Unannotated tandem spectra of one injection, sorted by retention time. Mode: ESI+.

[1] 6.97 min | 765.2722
dominant, above 30% of base peak:
125.919 171.060 184.886 195.060 244.983 246.068 250.179 290.130 297.004 338.132 371.159 400.175 415.273 469.923 479.236 537.395 538.378 539.380 657.116 698.418 700.381 717.545 722.405 723.395 756.691 762.335 763.500
intermediate, 10-30%:
172.041 299.186 375.300 434.662 536.531 539.148 539.324 564.785 739.717

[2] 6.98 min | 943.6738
dominant, above 30% of base peak:
106.948 158.964 184.886 202.054 226.948 278.837 293.131 303.980 375.288 400.808 425.138 427.247 427.896 428.234 429.223 438.296 511.790 518.204 537.395 545.117 834.015
intermediate, 10-30%:
231.048 301.135 385.185 425.220 428.263 439.172 471.770 538.407 540.406 616.934 693.760 697.109 709.968 778.282 877.209

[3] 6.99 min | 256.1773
dominant, above 30% of base peak:
102.090 116.108 144.062 158.162 184.175 186.185 196.098 200.202 212.141
intermediate, 10-30%:
214.781

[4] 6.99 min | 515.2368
dominant, above 30% of base peak:
105.006 115.020 116.018 127.036 133.030 134.035 135.004 135.032 143.017 144.017 145.012 161.024 162.023 257.251 262.030 337.119 415.237 460.154 513.372
intermediate, 10-30%:
119.013 123.097 158.967 168.096 170.993 184.900 253.292 300.796

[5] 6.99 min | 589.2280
dominant, above 30% of base peak:
200.862 213.107 222.147 229.206 230.936 296.192 320.872 346.784 362.082 393.214 406.771 408.837 414.345 429.969 461.859 475.822 528.444 531.380 545.075 554.394 568.338 587.365 587.500
intermediate, 10-30%:
135.926 252.991 409.332 530.486 579.457 587.456

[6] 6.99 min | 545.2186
dominant, above 30% of base peak:
135.980 143.017 180.935 184.890 204.002 209.059 238.156 242.045 252.874 262.184 277.248 284.993 287.251 291.192 297.241 302.857 328.035 336.064 371.086 391.125 414.272 418.980 421.440 442.268 464.378 480.182 481.264 498.363 507.787 512.768 525.310 526.487 530.372 542.805 543.557

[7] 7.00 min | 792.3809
dominant, above 30% of base peak:
537.393 538.398
intermediate, 10-30%:
539.403 541.499
minor, below 10%:
131.088 135.002 158.957 185.886 247.091 252.871 255.174 275.124 277.183 309.149 320.854 341.850 362.158 367.151 369.210 371.178 385.189 404.875 411.861 416.958 466.151 472.731 497.350 512.146 518.693 523.063 536.859 540.393 543.715 602.638 691.555 723.486

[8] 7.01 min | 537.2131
dominant, above 30% of base peak:
128.953 129.989 133.088 155.089 163.078 177.071 184.891 185.889 205.135 232.132 239.146 255.222 261.173 277.211 285.278 322.053 357.160 361.718 369.203 376.257 377.195 425.232 428.407 445.286 462.300 485.973 496.423 514.382 534.182
intermediate, 10-30%:
159.060 252.871 383.398 397.917 492.065 532.229 535.278

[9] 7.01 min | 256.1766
dominant, above 30% of base peak:
102.096 106.073 120.955 130.119 135.113 149.942 158.984 160.978 235.947
intermediate, 10-30%:
187.191 238.153
minor, below 10%:
156.184

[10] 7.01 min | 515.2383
dominant, above 30% of base peak:
115.021 143.014
intermediate, 10-30%:
105.004 127.146 144.019 145.016 158.969 161.029 229.209 252.877 290.072 297.213 319.316 361.249 381.250 404.951 422.446 513.651
minor, below 10%:
264.927 296.188 343.231

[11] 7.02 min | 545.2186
dominant, above 30% of base peak:
101.863 146.834 158.892 158.962 187.147 188.935 193.044 210.053 290.832 364.912 375.046 376.929 381.973 409.135 414.665 420.485 426.785 433.269 486.377 499.221 503.937 516.981 539.287 541.860 543.371 543.636
intermediate, 10-30%:
543.404

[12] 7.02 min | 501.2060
dominant, above 30% of base peak:
147.912 158.964 188.905 214.198 215.131 221.039 226.939 244.796 250.172 255.171 261.064 294.946 295.131 303.723 305.151 306.153 314.903 317.785 318.814 435.222 437.813 441.506 458.022 463.185 496.654 498.838 499.327 499.376
intermediate, 10-30%:
457.094 481.150

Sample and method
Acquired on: maXis
Extract: methanol
Method: Bruker maXis qTOF, C18, positive ESI, data-dependent MS/MS
Run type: standard
Material: 3-Methoxy-dictamnine-4-(2,3,4-trimethoxy)-benzoic acid
Data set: Pretwick Phytochemical Library (NIH)
